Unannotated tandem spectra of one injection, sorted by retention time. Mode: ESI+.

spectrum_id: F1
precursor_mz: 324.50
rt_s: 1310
55.0533|2  57.0696|11  67.0535|3  69.0703|2  71.0851|9  81.0695|6  83.0854|4  85.1008|6
95.0851|9  97.1010|3  109.1004|5  111.1163|2  121.1009|2  123.1176|6  125.1331|2  137.1329|4
151.1485|2  165.1639|2  221.2274|3  239.2373|43  240.2393|11  257.2489|14  258.2537|2  261.2227|2
279.2317|2  281.2461|3  282.2752|2  283.2654|2  304.3023|2  309.2331|2  311.2515|2  312.3625|14
313.2737|100  314.2782|43  315.2799|6  317.2591|2

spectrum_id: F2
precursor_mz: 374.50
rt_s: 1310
71.0857|4  129.0545|3  133.0984|4  147.0753|3  149.0224|23  151.1025|3  163.0725|3  167.0333|3
195.1243|3  263.2341|5  315.2714|4  327.2657|3  333.2896|5  337.2906|3  340.3517|4  341.0948|3
343.2612|5  345.2797|5  353.2648|100  354.2694|31  354.3354|5  355.0599|4  355.2728|7  356.0722|3
356.2368|4  357.1569|7  357.2921|7  359.1568|4  359.2900|6  361.3041|7  363.3057|8  368.3127|4
368.3930|4  369.2383|26  370.2398|8  371.3112|4

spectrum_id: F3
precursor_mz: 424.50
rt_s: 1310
133.1011|17  149.0236|13  163.1483|20  171.1325|14  181.1587|19  199.1695|38  217.1815|23  319.2661|21
359.3094|17  361.3126|18  369.3207|14  373.3156|12  375.3231|24  377.3366|25  383.3115|13  385.3116|35
387.3272|96  388.3311|27  389.3403|25  391.3279|27  393.3261|13  399.3316|16  401.3435|36  403.3522|68
404.3599|14  405.3388|100  406.3432|35  407.3327|23  411.3273|32  413.3433|32  414.3423|16  415.3446|41
417.3685|57  418.3668|23  419.3552|32  421.3372|42

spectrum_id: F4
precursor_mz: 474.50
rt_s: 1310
223.1707|23  245.2289|21  263.2401|41  279.2338|29  281.2497|45  377.3433|32  389.3450|30  395.3537|58
396.3556|19  401.3430|28  403.3584|32  405.3702|34  411.3345|19  413.3432|37  415.3580|25  417.3734|100
418.3789|38  419.3547|36  429.3372|24  431.3552|69  432.3580|28  433.3675|35  435.3826|41  441.3639|22
443.3724|19  447.3495|35  449.3647|57  450.3672|26  455.3717|36  457.3671|21  459.3773|21  461.3535|26
463.3452|60  464.3491|22  465.3605|35  467.3759|40

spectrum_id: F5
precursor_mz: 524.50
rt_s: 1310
263.2376|21  279.2329|24  281.2494|72  282.2503|17  299.2581|24  317.2701|28  339.2529|28  403.3553|18
465.3754|19  467.3855|22  475.3825|28  477.3923|17  483.3832|23  485.3934|30  493.3910|29  501.3931|78
502.3976|36  503.3145|21  503.4072|66  504.4131|33  505.3304|78  506.3307|31  507.3467|58  508.3603|25
509.3756|100  510.3842|34  511.3909|20  513.3562|34  515.3717|42  516.3729|18  517.3867|49  518.3885|25
519.4012|69  520.4059|31  521.4196|62  522.4235|25

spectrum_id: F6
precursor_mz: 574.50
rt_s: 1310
279.2326|13  499.3792|10  501.3938|11  517.3862|11  519.4034|20  520.4071|9  521.4199|21  535.3975|13
537.4115|15  539.4274|16  541.4304|9  547.4344|11  550.3583|9  550.6274|51  551.3672|86  551.6299|20
552.3737|41  553.3771|33  554.3908|10  555.3476|21  555.4343|10  556.3516|10  557.3628|72  558.3653|28
559.3857|100  560.3887|38  561.4086|94  562.4142|34  563.2612|18  563.4241|27  564.2643|9  565.4429|18
566.4317|10  571.3271|13

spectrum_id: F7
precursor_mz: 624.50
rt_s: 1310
279.2322|56  355.0703|47  573.4517|48  575.4579|51  589.4443|35  591.4592|54  593.4794|35  601.3877|66
602.3986|27  603.4058|73  603.5333|34  604.4083|41  605.4340|100  606.4346|45  607.4489|68  608.4600|34
609.4622|61  610.1843|41  610.4622|36  611.1798|27  611.3550|28  611.4459|47  612.1713|29  613.3270|29
613.4407|50  614.4456|39  615.4541|86  616.4559|34  617.4524|48  618.4182|36  619.4113|76  620.4136|35
621.4160|97  622.4162|48

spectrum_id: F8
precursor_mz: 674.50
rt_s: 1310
184.0718|44  331.2820|10  353.2665|36  354.2697|8  369.2389|10  413.3042|11  495.2632|8  551.3234|11
607.3877|15  619.4655|8  650.4435|27  651.4556|100  652.4569|53  653.4454|39  654.4523|13  655.4453|15
656.4633|14  657.4157|24  658.4861|13  659.3952|41  660.4165|24  661.4076|50  662.4116|27  663.4450|78
664.4412|46  665.4329|43  666.4353|24  667.4077|22  669.3895|16  670.3956|9  671.4138|17  672.5194|17

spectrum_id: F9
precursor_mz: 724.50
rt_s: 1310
184.0739|100  185.0775|10  664.4554|4  680.4457|11  681.4451|4  682.4512|6  701.4064|15  701.5609|77
702.4165|9  702.5634|37  703.4515|7  703.5676|35  704.5727|20  705.4693|9  705.5814|5  706.5094|9
707.3892|4  707.5092|26  708.5103|14  709.4693|14  711.4427|6  711.5308|4  713.3938|3  714.4942|6
715.4686|5  716.5518|17  717.4572|6  717.5434|15  718.4859|4  718.5740|4  719.5022|7  721.4858|14
722.5126|5

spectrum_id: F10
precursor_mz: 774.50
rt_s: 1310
184.0744|63  708.4772|22  709.4766|11  751.4530|8  751.5714|32  752.5651|24  753.5012|18  754.5430|18
755.5363|26  756.5520|33  757.5426|26  758.2247|12  758.5473|25  759.2145|8  759.5160|13  759.5688|13
760.2225|8  760.5765|27  761.5762|25  762.5811|11  763.5364|13  765.5281|9  766.5560|12  767.5436|100
768.5460|65  769.5304|36  770.5251|19  771.4943|13  772.5460|15

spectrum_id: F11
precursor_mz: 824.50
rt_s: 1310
184.0739|45  520.3247|18  549.4887|38  550.5005|19  575.5042|53  576.5046|18  577.5213|18  759.4542|18
800.5872|19  801.5958|30  802.4901|16  802.5770|51  803.5009|40  803.5772|31  804.5923|87  805.5700|49
806.5742|61  807.5786|30  808.6094|23  809.5370|40  810.5712|35  811.5239|20  811.5850|20  812.5209|36
813.5540|42  814.5567|54  815.5327|33  815.5864|36  816.5536|41  817.5653|51  818.5143|100  819.5218|79
820.5262|34  821.5144|29

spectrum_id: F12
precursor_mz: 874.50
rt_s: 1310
298.9908|23  575.5027|99  576.5056|42  577.5164|22  599.5052|65  600.5057|35  601.5122|47  603.5330|100
604.5333|49  605.5396|22  625.5159|21  627.5295|43  835.5414|23  851.5463|25  852.5066|32  852.5779|22
853.5347|66  854.5561|53  855.5641|73  856.5800|27  857.5167|80  858.5201|35  859.5428|58  861.5678|43
862.5348|23  863.5574|40  864.5278|22  864.5866|23  865.5624|37  866.5790|28  867.5421|21  869.5471|60
870.5984|43  871.5397|31  872.5677|29  874.4947|95

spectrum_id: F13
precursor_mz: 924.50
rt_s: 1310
298.9933|19  503.3293|12  625.5140|14  627.5339|41  628.5324|18  887.5444|10  901.5272|100  902.5181|62
903.5369|29  904.5787|14  905.5043|18  906.5736|10  907.5463|22  909.5394|53  910.4337|11  910.5779|38
911.4463|47  911.5454|12  911.6038|20  912.4506|29  913.4535|15  913.5578|27  914.6339|13  915.4896|14
915.5843|12  917.4760|20  917.6101|14  919.4764|15  920.4899|14  921.4843|22  921.6161|16  922.0126|11
922.4932|10

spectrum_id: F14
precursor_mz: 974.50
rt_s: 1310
479.3105|52  489.3468|28  491.3679|31  493.3313|39  505.3239|49  509.3788|43  513.3455|45  517.3857|39
519.3198|40  523.2672|30  527.3082|33  529.3226|65  531.3383|37  533.3635|51  541.3992|29  543.3995|30
951.5568|27  951.6440|30  953.6056|30  954.6177|27  955.6344|75  957.6942|66  958.6656|61  959.5442|40
959.6912|27  960.6265|52  961.6412|51  963.4714|100  964.4805|72  965.4669|72  965.6383|32  966.5019|36
966.6398|40  969.6351|35  970.6140|31  971.6101|41

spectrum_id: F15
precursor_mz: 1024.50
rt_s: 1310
509.3790|50  525.3552|37  530.3364|45  531.3538|50  535.3969|54  543.2930|40  547.3381|47  551.3685|78
555.3514|44  557.3672|100  559.3826|64  561.4146|54  562.4212|35  565.2784|38  569.3098|60  571.3226|37
573.3489|81  575.3699|50  577.3855|90  581.3542|37  597.3283|38  1001.6064|51  1006.5062|49  1006.5855|46
1007.5875|49  1009.6349|46  1011.6873|67  1013.5905|39  1013.7183|53  1013.9856|44  1018.7389|45  1019.6678|53
1020.5931|43  1021.5815|40  1021.6954|53  1022.7577|65

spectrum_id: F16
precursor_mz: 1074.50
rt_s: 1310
519.4068|32  539.4347|48  543.4551|30  547.3423|36  551.3753|36  555.3331|43  559.3937|72  561.4110|37
575.3732|47  577.3875|66  593.3769|30  595.3508|34  597.3651|53  599.3585|32  611.3166|38  613.3240|57
627.2729|36  652.2854|36  1052.4192|63  1054.6333|50  1055.6500|32  1055.7487|30  1056.7021|47  1058.7305|34
1059.5743|40  1061.6571|50  1063.7355|59  1064.6760|30  1065.5892|46  1065.7032|40  1066.6780|47  1067.6586|88
1068.6495|100  1068.7643|34  1069.6565|52  1071.6639|47

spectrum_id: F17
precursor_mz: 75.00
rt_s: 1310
50.0149|2  51.0230|4  53.0025|14  53.0389|5  54.0011|3  54.0384|4  55.0169|3  55.0379|1
55.0554|3  56.0498|2  58.0293|5  58.0622|2  58.9995|5  59.0493|100  60.0450|17  60.0812|2
61.0304|7  65.0386|5  66.0397|1  67.0574|4  69.0442|17  70.0642|5  72.0446|3  72.0784|1

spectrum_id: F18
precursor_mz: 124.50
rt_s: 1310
51.0241|8  55.0537|32  57.0709|11  58.0651|60  59.0487|100  59.0729|22  60.0451|11  61.0277|15
65.0391|51  72.0792|20  73.0647|35  77.0383|26  78.0374|12  79.0555|15  80.0510|10  82.0635|7
91.0546|43  92.0511|14  93.0590|17  103.0555|7  105.0686|11  106.0676|14  107.0829|13  108.0794|22
109.0124|15  109.0783|9  114.0912|16  115.0532|10  118.0854|91  119.0877|10  120.0453|12  120.0803|13
121.0303|38  121.0895|12  122.0568|10  122.0950|28

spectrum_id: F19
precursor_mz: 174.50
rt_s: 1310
55.0536|13  57.0696|12  67.0535|7  69.0686|10  73.0628|8  77.0377|7  79.0534|14  81.0684|7
83.0838|7  91.0535|13  93.0679|16  102.0905|13  105.0682|12  107.0840|29  117.0613|8  121.0283|7
121.1009|12  130.0644|7  133.1007|6  135.0416|9  135.0971|7  147.0801|6  149.0223|30  149.0922|12
150.0252|9  151.1123|15  152.1393|14  157.0842|8  158.0954|9  158.1522|100  159.1555|13  161.0999|10
162.1119|7  163.0373|7  163.1424|10  172.0995|8

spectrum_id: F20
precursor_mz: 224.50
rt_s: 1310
57.0707|12  67.0543|24  69.0700|15  77.0384|16  79.0546|22  81.0711|20  91.0550|25  93.0706|31
95.0861|22  105.0698|15  107.0864|19  119.0855|21  121.1011|30  129.0703|16  131.0861|16  133.1026|19
135.0803|17  135.1164|14  145.1021|28  147.1173|14  149.0235|66  149.0976|12  159.0644|22  161.1336|19
163.1505|39  175.1505|15  177.1305|17  187.1494|18  189.1649|16  197.1886|12  205.1609|100  206.1667|24
207.1765|15  217.1098|13  219.1721|17  220.1818|40

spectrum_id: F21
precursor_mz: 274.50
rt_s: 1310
55.0552|4  57.0704|7  67.0542|7  69.0706|6  71.0859|3  79.0545|3  81.0705|10  83.0863|4
93.0697|3  95.0860|9  97.1019|5  107.0866|4  109.1019|4  119.0841|3  121.0301|3  121.1008|6
123.1169|5  133.1007|5  135.1166|5  137.1324|3  147.1162|3  149.0234|100  149.1333|4  150.0271|11
161.1333|3  163.1483|4  175.1483|3  205.0847|7  245.2243|7  247.2412|5  251.2003|3  256.2996|7
261.2241|3  263.2383|9  265.2546|5  270.2796|6

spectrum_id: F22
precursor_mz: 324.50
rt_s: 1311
55.0540|2  57.0701|14  67.0539|4  69.0697|4  71.0856|13  81.0701|6  83.0856|6  85.1014|9
95.0856|12  97.1009|4  109.1021|7  111.1174|2  123.1166|5  125.1333|2  137.1330|5  151.1489|2
165.1615|1  221.2264|4  239.2367|44  240.2394|12  241.2429|2  257.2477|14  279.2321|2  281.2496|2
282.2702|2  301.2176|1  304.2968|2  305.3002|2  312.2797|2  312.3611|14  313.2112|2  313.2736|100
313.3707|2  314.2765|92  315.2795|7  319.2812|3

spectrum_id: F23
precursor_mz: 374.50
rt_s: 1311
71.0858|3  129.0559|4  147.1165|4  149.0230|22  167.0355|4  195.1240|5  241.1912|4  319.2674|4
331.3368|4  333.2878|4  337.3065|4  338.3391|5  339.2925|4  341.1030|4  343.2622|4  345.2859|5
351.2753|5  353.2651|100  354.2681|27  354.3341|4  355.0703|7  355.2674|9  356.2543|5  357.1575|9
357.2735|9  358.2815|4  359.3107|7  360.3618|4  361.3085|7  363.3065|11  365.2918|8  368.3176|5
369.2408|27  369.3159|5  370.2384|5  371.2429|7

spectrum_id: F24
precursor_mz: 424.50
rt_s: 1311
135.1169|13  149.0237|14  163.1478|21  171.1345|13  181.1582|15  199.1680|37  217.1837|20  319.2647|23
369.3102|14  373.3030|14  375.3212|24  377.3374|27  383.3057|15  385.3103|39  387.3259|97  388.3272|28
389.3353|33  391.3269|28  399.3295|19  401.3398|41  402.3419|16  403.3480|73  404.3427|25  405.3393|100
406.3412|34  407.3385|23  411.3263|34  412.3328|16  413.3413|43  414.3392|16  415.3486|36  417.3664|71
418.3608|27  419.3417|42  421.3307|45  422.3353|20

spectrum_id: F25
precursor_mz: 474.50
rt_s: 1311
223.1704|27  263.2392|32  279.2341|26  281.2499|36  319.2640|17  377.3435|34  389.3461|23  395.3531|56
396.3561|22  401.3445|29  403.3597|29  405.3705|28  411.3317|18  413.3448|34  415.3576|24  417.3734|100
418.3773|26  419.3555|41  429.3423|26  431.3560|56  432.3610|23  433.3691|31  435.3840|34  441.3636|25
447.3504|29  449.3657|43  450.3686|19  455.3689|31  457.3692|23  459.3811|20  461.3455|27  463.3451|46
464.3572|22  465.3619|31  467.3741|35  469.3307|17

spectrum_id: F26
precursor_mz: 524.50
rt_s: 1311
263.2378|24  279.2328|30  281.2494|85  299.2606|31  317.2693|33  339.2523|33  457.3730|23  465.3720|21
467.3882|26  473.3640|21  475.3830|37  483.3850|25  485.3981|33  493.3914|38  495.4068|21  501.3946|86
502.3991|40  503.3158|32  503.4081|68  504.4131|37  505.3309|90  506.3365|34  507.3526|69  508.3569|30
509.3783|100  510.3824|37  511.3971|24  513.3568|38  515.3730|51  516.3744|20  517.3867|63  518.3908|21
519.4037|75  520.4087|35  521.4214|73  522.4234|32

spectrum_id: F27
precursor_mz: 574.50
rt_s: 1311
279.2326|16  501.3900|11  503.4054|10  517.3879|12  519.4056|22  521.4206|24  522.4205|10  535.3984|11
537.4122|15  539.4367|15  545.4186|11  547.4364|12  550.3643|12  550.6295|47  551.3708|80  551.6288|24
552.3767|37  553.3867|31  554.3906|14  555.3533|17  555.4330|12  557.3647|74  558.3698|29  559.3873|100
560.3934|44  561.4114|97  562.4176|35  563.2650|12  563.4297|24  564.4325|10  565.4460|17  569.4237|10
571.3370|12

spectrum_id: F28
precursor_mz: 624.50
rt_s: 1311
279.2299|52  355.0675|46  557.4492|29  571.4283|26  573.4444|39  575.4584|37  589.4399|34  591.4559|47
593.4744|31  601.3931|63  603.4086|78  603.5242|40  604.4075|38  605.4303|89  606.4252|45  607.4438|67
608.4485|46  609.4636|50  610.1779|62  610.4489|26  611.1790|33  611.4018|62  612.1783|35  613.3257|25
613.4310|44  614.4429|27  615.3339|26  615.4528|79  616.4576|28  617.3707|32  617.4487|47  619.4007|47
619.4623|26  620.4094|30  621.4133|100  622.4168|43

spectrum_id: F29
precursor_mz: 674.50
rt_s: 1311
184.0739|46  353.2665|28  369.2345|10  495.2676|15  551.3259|13  607.3854|19  650.4434|34  651.2720|9
651.4613|100  652.4640|46  653.4544|43  654.4473|13  655.4226|17  655.4868|9  656.5275|9  657.3839|18
657.4344|18  658.4757|17  659.3972|34  660.4137|16  661.4197|46  662.4189|30  663.4426|93  664.4480|42
665.4406|41  666.4406|15  667.4301|26  669.3988|19  670.4022|10  671.4244|28  672.4404|11  672.5280|18

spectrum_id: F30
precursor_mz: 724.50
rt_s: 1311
184.0740|100  185.0770|12  669.4069|5  680.4430|8  682.4497|4  701.4075|15  701.5598|76  702.4123|9
702.5631|34  703.4454|11  703.5779|33  704.4525|4  704.5729|18  705.4612|11  705.5748|4  706.5003|8
707.3356|5  707.4973|23  708.5019|12  709.4791|12  711.4874|5  712.5684|4  713.4816|10  714.4305|5
714.4937|4  715.4537|8  715.5443|7  716.5516|21  717.5579|12  718.5507|8  719.4630|13  721.4969|8
722.5136|6

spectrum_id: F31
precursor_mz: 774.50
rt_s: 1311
184.0745|63  692.5071|9  708.4709|19  709.4727|11  751.5579|22  752.5605|25  753.5303|12  754.4642|8
754.5324|19  755.5196|25  756.5462|39  757.5565|32  758.2117|11  758.5458|22  759.5758|27  760.5688|34
761.5746|36  762.5687|13  765.5235|9  766.6840|10  767.5433|100  768.5380|67  769.4789|10  769.5420|28
770.5319|18  771.4915|7  771.5519|12  772.5276|23

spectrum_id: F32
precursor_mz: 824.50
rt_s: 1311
184.0718|36  549.4894|31  550.4849|22  575.4974|45  576.5008|18  577.5168|17  800.5554|20  801.5496|28
802.5511|53  803.5334|63  804.5817|79  805.5389|28  805.6033|20  806.5556|34  806.6151|15  807.5590|39
808.4601|14  808.5826|18  809.5668|26  810.5751|14  811.5178|41  812.5164|22  812.5963|19  813.5179|45
813.6287|16  814.5580|35  815.5300|49  815.5903|22  816.5475|23  817.5678|37  818.5101|100  819.5186|59
820.5204|32  820.5903|14  821.5598|14  822.5496|17

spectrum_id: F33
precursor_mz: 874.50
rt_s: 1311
283.0160|16  298.9922|16  575.5021|79  576.5013|30  599.4976|72  600.5057|27  601.5079|41  602.5197|22
603.5308|89  604.5388|36  623.5006|16  627.5303|26  628.5401|17  629.5359|14  835.5317|19  851.5153|28
852.5427|29  853.5522|51  854.5579|38  855.4896|13  855.5616|21  857.5086|100  858.5228|21  859.5328|28
861.5292|26  863.5480|28  864.5473|27  865.5165|14  866.5892|19  867.5639|18  869.5427|39  870.5751|54
871.5397|16  871.5944|25  872.5568|20  874.4956|73

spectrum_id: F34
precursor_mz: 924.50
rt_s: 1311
298.9928|14  477.3555|15  625.5158|16  627.5305|30  628.5336|13  900.5494|11  901.5127|100  902.5153|63
903.5207|21  903.5805|11  904.6017|15  905.5155|18  907.5322|29  907.5964|12  908.5256|17  908.6078|10
909.3254|11  909.5452|52  910.5739|45  911.4527|50  911.6044|15  912.4528|16  913.4546|19  913.5787|25
914.6045|18  915.6131|13  917.5165|10  917.6323|11  918.4882|20  919.4644|11  920.4648|10  920.6215|12
921.4780|19  922.0159|16  922.4976|11  924.5115|31

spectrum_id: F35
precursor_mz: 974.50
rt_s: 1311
487.3441|23  503.3232|30  509.3757|38  517.2757|23  517.3864|25  527.3057|21  529.3220|30  530.3299|21
531.3281|51  533.3621|40  535.3922|25  545.2601|34  951.5282|39  951.5893|22  952.6731|20  953.5959|32
953.6861|22  954.4504|24  954.6462|52  955.6009|49  956.5302|22  956.6129|20  957.6256|28  958.6676|36
961.4545|22  962.6706|29  963.4808|100  964.4825|58  964.6460|24  965.5165|37  965.6678|30  966.4703|34
967.5006|32  969.5828|22  969.7059|22  972.6754|21

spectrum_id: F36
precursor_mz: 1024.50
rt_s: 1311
523.2566|55  525.3437|51  531.3481|57  541.2977|60  545.2454|64  547.3222|93  551.3654|80  555.3428|53
557.3616|67  559.4069|67  560.3934|57  561.4125|59  563.4340|51  573.3430|50  575.3693|60  577.3831|62
578.3779|48  579.3469|48  585.2889|48  597.3361|57  1003.5562|97  1004.5467|52  1005.5966|76  1006.5126|66
1007.6581|100  1008.5826|73  1009.5733|92  1015.5732|90  1016.7076|74  1017.7446|53  1018.7183|85  1020.6380|63
1021.6056|98  1022.7573|88

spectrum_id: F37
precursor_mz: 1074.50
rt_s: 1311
571.2426|27  575.3619|41  577.3759|34  578.3925|26  579.3423|46  585.2809|30  593.2983|43  597.3254|39
611.2937|28  635.3080|32  1051.6615|50  1052.6278|49  1053.5709|34  1054.5946|35  1055.6202|69  1057.5474|28
1058.5420|32  1059.6217|27  1059.7761|34  1060.7004|100  1061.6713|89  1062.4257|28  1063.5758|61  1064.6476|50
1064.7261|28  1065.4980|50  1065.6299|59  1066.5909|64  1067.6339|100  1068.6522|89  1069.7565|43  1070.6998|30
1071.5560|30

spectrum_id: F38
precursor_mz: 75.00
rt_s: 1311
51.0224|2  53.0010|20  53.0374|7  53.9973|1  54.0349|2  55.0536|3  56.0461|1  57.0337|1
57.0689|3  58.0301|3  58.0629|3  59.0484|100  60.0433|17  60.0794|3  61.0328|11  63.9977|2
65.0372|3  66.0481|2  67.0500|5  68.0510|1  69.0415|12  70.0633|5  72.0422|2  72.0791|5
73.0688|3

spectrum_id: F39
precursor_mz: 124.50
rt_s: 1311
55.0530|27  58.0263|14  58.0654|17  59.0480|100  59.0696|11  60.0482|14  65.0373|63  67.0527|20
69.0681|9  72.0802|24  73.0630|31  77.0362|31  79.0532|19  80.0529|13  81.0689|15  83.0487|9
91.0524|28  93.0315|10  93.0627|30  94.0617|11  95.0274|11  96.0863|9  102.0527|10  106.0627|16
107.0765|24  108.0800|22  109.0087|23  109.0785|14  114.0897|26  115.0526|19  118.0837|85  119.0862|12
120.0815|12  121.0263|40  121.0864|35  122.0940|32

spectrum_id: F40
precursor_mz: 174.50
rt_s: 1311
55.0547|8  57.0695|8  65.0381|7  67.0535|7  69.0705|7  73.0637|6  77.0398|7  79.0532|17
81.0680|7  89.0643|6  91.0542|17  93.0660|11  102.0905|18  105.0675|12  107.0837|24  119.0849|6
121.0986|14  122.0631|6  123.0871|8  128.0599|7  131.0814|8  133.0642|6  135.1003|10  141.0655|6
149.0227|26  149.0959|14  152.1411|10  156.0834|8  158.1535|100  159.1572|13  163.0395|9  167.1024|12
169.0952|6  170.0954|10  171.1473|8  172.1068|7

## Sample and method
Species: Homo sapiens
Mass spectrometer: TripleTOF 5600+
Run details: clinical group: NASH with hepatocellular carcinoma; method: SWATH positive mode; material: serum
Data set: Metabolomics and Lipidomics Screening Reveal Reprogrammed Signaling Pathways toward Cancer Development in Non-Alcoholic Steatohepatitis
